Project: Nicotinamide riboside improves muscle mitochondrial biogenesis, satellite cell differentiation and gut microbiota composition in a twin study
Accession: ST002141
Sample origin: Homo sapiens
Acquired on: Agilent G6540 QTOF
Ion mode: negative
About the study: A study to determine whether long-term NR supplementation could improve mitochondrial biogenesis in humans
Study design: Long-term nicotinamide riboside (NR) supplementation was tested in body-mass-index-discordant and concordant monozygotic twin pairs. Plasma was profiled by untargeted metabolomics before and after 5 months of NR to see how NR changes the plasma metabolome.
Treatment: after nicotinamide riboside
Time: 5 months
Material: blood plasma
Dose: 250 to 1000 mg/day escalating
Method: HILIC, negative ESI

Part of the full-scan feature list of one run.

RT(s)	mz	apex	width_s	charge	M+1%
470	505.001	8.8e2	18	-	-
470	294.986	9.3e2	9	-	-
470	402.999	7.7e2	7	-	-
471	562.996	8.9e2	10	-	-
471	474.997	8.1e2	11	-	-
472	482.996	8.4e2	47	-	-
472	418.992	8.3e2	19	-	-
472	368.992	8.0e2	17	-	-
472	502.995	7.9e2	34	-	-
472	627.010	7.7e2	6	-	-
472	297.000	9.3e2	7	-	-
472	318.984	8.1e2	24	-	-
472	404.994	7.7e2	10	-	-
473	691.001	9.0e2	9	-	-
473	391.002	8.3e2	10	-	-
473	384.995	7.9e2	15	-	-
474	320.995	7.9e2	6	-	-
474	342.989	9.2e2	8	-	-
475	336.860	1.1e3	4	-	-
475	709.009	7.6e2	9	-	-
476	416.998	9.4e2	17	-	-
477	540.997	7.8e2	18	-	-
477	594.991	8.4e2	10	-	-
477	256.987	8.0e2	12	-	-
477	617.000	7.8e2	12	-	-
478	592.997	7.7e2	6	-	-
478	564.995	1.1e3	2	-	-
478	560.998	9.3e2	19	-	-
478	440.999	9.0e2	7	-	-
479	452.994	8.9e2	8	-	-
480	244.987	9.4e2	26	-	-
480	228.993	8.4e2	4	-	-
480	497.000	8.3e2	12	-	-
480	374.991	1.2e3	27	-	-
480	334.995	8.9e2	7	-	-
480	507.003	8.2e2	11	-	-
480	426.985	8.0e2	13	-	-
480	436.991	7.7e2	10	-	-
481	434.987	8.6e2	4	-	-
481	458.996	8.4e2	6	-	-
481	619.002	7.5e2	34	-	-
481	654.998	7.6e2	12	-	-
482	294.985	9.2e2	30	-	-
482	354.985	9.0e2	7	-	-
483	486.997	9.6e2	4	-	-
483	554.995	9.2e2	21	-	-
483	300.993	9.0e2	40	-	-
484	615.000	8.6e2	34	-	-
484	499.001	7.7e2	13	-	-
485	450.998	7.7e2	10	-	-
486	356.990	9.0e2	9	-	-
487	608.994	8.1e2	19	-	-
488	268.986	1.0e3	22	-	-
488	256.985	8.5e2	9	-	-
491	400.997	9.2e2	7	-	-
491	503.005	8.3e2	8	-	-
491	464.998	7.6e2	7	-	-
491	314.989	9.0e2	13	-	-
492	470.989	7.9e2	3	-	-
493	368.997	7.8e2	5	-	-
495	292.988	7.9e2	13	-	-
496	356.991	8.2e2	8	-	-
496	134.865	7.8e2	26	-	-
496	419.000	7.7e2	8	-	-
496	344.985	7.7e2	4	-	-
496	404.994	7.6e2	7	-	-
497	307.001	9.3e2	4	-	-
497	376.992	9.2e2	10	-	-
497	432.997	8.3e2	8	-	-
497	226.995	8.4e2	6	-	-
497	597.000	7.6e2	3	-	-
498	374.987	9.9e2	12	-	-
498	466.999	8.3e2	12	-	-
499	400.989	1.1e3	5	-	-
499	1033.988	8.9e2	6	1	39
499	256.989	7.8e2	9	-	-
499	162.840	1.0e3	4	-	-
499	341.002	8.1e2	17	-	-
500	244.986	8.7e2	15	-	-
500	695.003	8.3e2	24	-	-
501	434.998	8.5e2	10	-	-
501	326.988	8.2e2	4	-	-
501	505.002	8.0e2	31	-	-
502	512.996	7.7e2	12	-	-
502	259.002	7.6e2	16	-	-
503	338.991	8.7e2	16	-	-
503	242.989	7.8e2	13	-	-
504	326.993	9.3e2	10	-	-
504	388.998	8.0e2	12	-	-
505	604.998	8.0e2	43	-	-
505	268.986	1.1e3	13	-	-
505	453.001	7.6e2	4	-	-
507	318.983	8.0e2	4	-	-
507	296.994	7.8e2	13	-	-
507	350.995	1.0e3	5	-	-
507	324.994	9.6e2	21	-	-
508	462.993	8.0e2	4	-	-
509	336.992	8.3e2	13	-	-
510	508.993	9.1e2	31	-	-
510	396.996	7.6e2	6	-	-
510	472.999	8.4e2	55	-	-
510	386.997	7.8e2	11	-	-
511	418.994	7.8e2	10	-	-
511	262.994	8.6e2	17	-	-
512	390.995	8.9e2	6	-	-
513	348.998	7.9e2	6	-	-
513	400.996	7.6e2	13	-	-
514	358.995	1.1e3	31	-	-
514	326.990	9.3e2	15	-	-
514	453.002	7.6e2	4	-	-
515	613.004	7.7e2	15	-	-
516	376.988	8.5e2	15	-	-
517	244.989	7.8e2	10	-	-
517	500.993	7.5e2	4	-	-
518	578.995	9.1e2	12	-	-
518	300.994	7.8e2	11	-	-
518	384.995	7.7e2	12	-	-
518	324.991	7.6e2	7	-	-
519	522.998	9.4e2	22	-	-
519	408.994	9.3e2	10	-	-
519	538.992	8.8e2	10	-	-
519	600.999	7.7e2	31	-	-
519	563.004	7.5e2	7	-	-
520	368.992	7.8e2	4	-	-
520	444.988	7.7e2	9	-	-
521	401.000	8.0e2	5	-	-
521	480.997	7.5e2	26	-	-
522	408.990	8.6e2	13	-	-
522	420.995	8.2e2	31	-	-
522	392.989	7.7e2	15	-	-
522	356.992	9.6e2	5	-	-
522	354.991	8.8e2	11	-	-
522	456.995	7.9e2	32	-	-
523	531.001	8.9e2	15	-	-
523	404.993	8.4e2	20	-	-
523	566.998	8.3e2	41	-	-
524	468.995	7.9e2	42	-	-
525	440.994	9.3e2	37	-	-
525	294.986	9.2e2	13	-	-
525	418.997	8.2e2	10	-	-
525	350.992	8.2e2	12	-	-
525	550.992	7.5e2	19	-	-
526	340.997	7.9e2	4	-	-
526	406.992	7.8e2	9	-	-
526	306.999	7.8e2	27	-	-
527	424.990	7.9e2	22	-	-
527	588.998	7.5e2	18	-	-
527	314.990	9.2e2	51	-	-
528	486.992	7.7e2	7	-	-
530	466.998	8.3e2	15	-	-
530	572.997	8.1e2	18	-	-
530	298.994	7.5e2	2	-	-
530	558.992	7.9e2	4	-	-
531	490.994	9.5e2	21	-	-
532	308.998	1.1e3	15	-	-
532	422.999	8.5e2	9	-	-
532	288.993	8.3e2	7	-	-
532	537.000	8.0e2	9	-	-
533	488.997	1.1e3	11	-	-
533	564.999	8.3e2	36	-	-
534	306.997	8.5e2	9	-	-
535	396.990	9.8e2	5	-	-
535	358.995	8.9e2	14	-	-
535	376.986	8.4e2	6	-	-
536	391.001	1.0e3	10	-	-
536	482.993	7.7e2	5	-	-
536	440.993	8.8e2	9	-	-
536	619.008	7.8e2	15	-	-
537	540.996	9.3e2	17	-	-
537	504.998	8.5e2	15	-	-
538	634.998	9.1e2	17	-	-
538	318.988	8.0e2	7	-	-
539	450.990	8.0e2	8	-	-
539	496.995	7.5e2	17	-	-
539	309.000	7.5e2	6	-	-
540	370.997	9.5e2	6	-	-
540	350.991	8.9e2	12	-	-
541	324.994	9.5e2	22	-	-
541	416.994	7.9e2	7	-	-
542	218.988	9.3e2	18	-	-
543	462.992	9.4e2	13	-	-
543	439.000	7.5e2	7	-	-
544	631.006	7.5e2	10	-	-
544	466.995	8.5e2	26	-	-
545	294.985	9.3e2	26	-	-
546	400.994	9.0e2	20	-	-
546	406.992	8.5e2	14	-	-
546	356.991	9.4e2	10	-	-
546	470.994	8.1e2	19	-	-
547	368.992	8.4e2	4	-	-
547	418.994	8.2e2	25	-	-
547	376.989	7.7e2	20	-	-
547	533.001	7.6e2	5	-	-
548	564.993	9.9e2	6	-	-
549	519.000	7.9e2	16	-	-
549	384.995	8.2e2	7	-	-
550	664.995	8.0e2	17	-	-
550	386.992	7.7e2	15	-	-
551	324.991	8.1e2	10	-	-
551	597.000	8.3e2	17	-	-
552	432.997	9.0e2	9	-	-
552	318.983	8.4e2	9	-	-
552	256.988	8.3e2	16	-	-
553	244.988	1.0e3	26	-	-
553	302.989	7.6e2	20	-	-
554	388.995	9.7e2	19	-	-
554	341.003	8.3e2	9	-	-
554	423.006	8.3e2	5	-	-
554	400.993	8.0e2	4	-	-
555	356.997	9.7e2	7	-	-
555	322.990	8.2e2	8	-	-
556	262.994	8.5e2	17	-	-
556	450.992	8.5e2	16	-	-
556	500.994	8.3e2	13	-	-
557	259.001	8.3e2	18	-	-
558	573.003	9.4e2	6	-	-
558	340.994	8.4e2	6	-	-
561	226.995	7.7e2	13	-	-
562	324.995	7.8e2	9	-	-
562	452.996	7.6e2	13	-	-
562	513.001	8.6e2	7	-	-
562	534.999	7.6e2	23	-	-
563	280.985	7.5e2	6	-	-
563	400.990	8.8e2	17	-	-
563	296.996	7.9e2	6	-	-
563	530.998	7.8e2	54	-	-
563	488.996	7.7e2	39	-	-
564	386.992	9.6e2	18	-	-
565	420.999	8.6e2	9	-	-
566	428.995	8.5e2	11	-	-
566	616.998	7.8e2	10	-	-
566	470.997	9.3e2	18	-	-
566	546.997	8.9e2	5	-	-
566	479.002	7.7e2	20	-	-
566	291.007	7.6e2	2	-	-
566	456.995	7.6e2	21	-	-
567	350.993	8.0e2	28	-	-
568	180.989	8.1e2	6	-	-
568	684.997	7.5e2	20	-	-
568	318.984	9.7e2	19	-	-
568	526.996	7.8e2	24	-	-
569	134.865	7.5e2	12	-	-
569	523.000	8.8e2	10	-	-
570	473.001	8.0e2	16	-	-
570	416.997	8.0e2	17	-	-
570	118.993	7.6e2	7	-	-
571	358.995	8.7e2	19	-	-
571	339.007	8.1e2	4	-	-
571	490.994	8.1e2	13	-	-
571	408.993	9.7e2	60	-	-
572	386.996	7.5e2	6	-	-
573	226.995	1.0e3	12	-	-
573	314.992	7.5e2	13	-	-
574	300.992	8.1e2	12	-	-
574	402.986	7.6e2	6	-	-
574	500.995	1.0e3	14	-	-
576	458.991	8.4e2	18	-	-
577	390.999	9.1e2	28	-	-
577	426.986	7.9e2	9	-	-
577	256.986	7.6e2	6	-	-
577	622.995	8.4e2	11	-	-
577	662.999	8.2e2	37	-	-
577	528.996	8.1e2	9	-	-
577	422.995	7.5e2	29	-	-
578	478.999	8.6e2	12	-	-
578	524.999	8.5e2	24	-	-
578	338.995	8.2e2	23	-	-
579	496.998	7.6e2	13	-	-
579	376.991	9.2e2	10	-	-
579	555.000	8.5e2	29	-	-
580	440.996	1.0e3	22	-	-
580	519.003	7.8e2	6	-	-
580	341.002	8.9e2	7	-	-
580	520.995	8.4e2	13	-	-
580	504.995	7.9e2	7	-	-
581	268.985	9.1e2	9	-	-
581	374.992	7.5e2	13	-	-
582	358.995	8.8e2	25	-	-
582	384.994	8.7e2	7	-	-
582	632.993	7.8e2	8	-	-
582	119.036	9.1e2	12	-	-
582	540.993	7.8e2	32	-	-
582	344.986	7.5e2	19	-	-
584	354.985	8.5e2	8	-	-
584	434.995	7.9e2	15	-	-
584	400.996	7.5e2	8	-	-
584	462.998	8.0e2	9	-	-
584	486.997	7.7e2	18	-	-
585	350.996	8.9e2	14	-	-
585	466.997	7.8e2	18	-	-
586	410.993	8.3e2	8	-	-
587	268.988	9.2e2	5	-	-
587	376.985	7.7e2	9	-	-
587	472.996	9.1e2	29	-	-
587	567.000	8.1e2	17	-	-
588	314.992	9.1e2	11	-	-
588	358.992	8.4e2	4	-	-
589	505.003	7.5e2	8	-	-
589	341.003	7.5e2	7	-	-
590	495.005	7.5e2	10	-	-
590	226.994	8.9e2	5	-	-
591	548.996	9.5e2	23	-	-
591	318.984	8.2e2	7	-	-
591	506.997	8.1e2	11	-	-
591	300.990	7.7e2	6	-	-
591	374.989	1.0e3	10	-	-
591	534.997	8.2e2	11	-	-
592	318.988	9.0e2	9	-	-
592	657.004	8.0e2	4	-	-
593	218.989	8.9e2	34	-	-
593	368.989	8.8e2	7	-	-
593	368.983	7.7e2	6	-	-
593	268.986	7.7e2	7	-	-
595	350.992	8.4e2	36	-	-
595	597.002	7.8e2	16	-	-
595	226.991	7.6e2	6	-	-
595	402.999	7.5e2	13	-	-
596	796.999	8.6e2	2	-	-
596	324.993	8.0e2	34	-	-
596	508.995	7.8e2	31	-	-
596	406.990	7.6e2	13	-	-
596	370.991	7.6e2	8	-	-
596	406.996	8.8e2	5	-	-
596	376.994	7.9e2	6	-	-
596	432.994	7.6e2	7	-	-
596	488.998	7.5e2	9	-	-
597	506.988	8.1e2	5	-	-
597	180.989	8.1e2	10	-	-
597	777.004	7.8e2	10	-	-
598	230.987	9.0e2	12	-	-
598	314.993	7.7e2	5	-	-
599	751.003	7.5e2	10	-	-
599	353.003	8.7e2	7	-	-
599	540.993	8.5e2	14	-	-
599	452.996	8.4e2	24	-	-
599	362.989	7.9e2	11	-	-
600	587.003	8.3e2	42	-	-
600	391.000	8.2e2	17	-	-
601	374.992	8.0e2	9	-	-
601	236.980	7.5e2	4	-	-
602	438.994	8.3e2	13	-	-
602	268.987	8.4e2	21	-	-
602	590.993	8.0e2	11	-	-
602	637.004	7.9e2	15	-	-
602	376.988	7.9e2	3	-	-
602	705.006	7.6e2	16	-	-
604	458.990	8.0e2	8	-	-
604	423.001	8.9e2	16	-	-
604	364.987	7.9e2	9	-	-
605	416.997	8.9e2	22	-	-
605	356.989	8.6e2	7	-	-
606	505.000	7.8e2	10	-	-
606	474.995	7.8e2	27	-	-
607	308.997	1.0e3	40	-	-
608	440.997	9.2e2	10	-	-
608	566.995	8.2e2	37	-	-
609	396.994	9.8e2	7	-	-
609	454.996	7.9e2	9	-	-
609	504.994	7.8e2	21	-	-
610	356.995	1.1e3	14	-	-
610	506.995	8.0e2	20	-	-
610	336.993	7.6e2	12	-	-
610	669.006	7.6e2	8	-	-
611	374.987	9.5e2	3	-	-
611	226.992	8.4e2	11	-	-
611	636.998	7.6e2	9	-	-
611	439.001	7.5e2	5	-	-
612	512.999	7.9e2	17	-	-
612	529.001	8.5e2	6	-	-
612	372.992	8.1e2	10	-	-
612	600.995	7.8e2	7	-	-
612	256.988	7.5e2	12	-	-
613	450.985	7.9e2	7	-	-
613	274.993	7.5e2	8	-	-
614	356.998	8.9e2	6	-	-
615	346.995	8.6e2	8	-	-
615	400.995	8.0e2	23	-	-
615	590.995	7.7e2	20	-	-
616	440.993	8.5e2	17	-	-
616	801.000	7.7e2	6	-	-
616	500.993	7.7e2	25	-	-
616	629.003	7.6e2	37	-	-
617	358.996	1.0e3	26	-	-
617	348.996	7.9e2	13	-	-
617	604.996	7.8e2	12	-	-
619	653.000	7.7e2	7	-	-
620	499.000	7.5e2	31	-	-
621	390.998	1.1e3	20	-	-
621	326.990	1.1e3	32	-	-
622	421.000	8.4e2	6	-	-
622	436.995	8.0e2	7	-	-
622	467.002	7.5e2	7	-	-
623	458.994	8.1e2	19	-	-
623	484.996	7.7e2	42	-	-
623	424.988	7.6e2	13	-	-
623	382.997	7.6e2	3	-	-
624	456.996	9.4e2	12	-	-
624	314.991	9.8e2	22	-	-
625	374.995	9.7e2	5	-	-
625	636.996	7.6e2	7	-	-
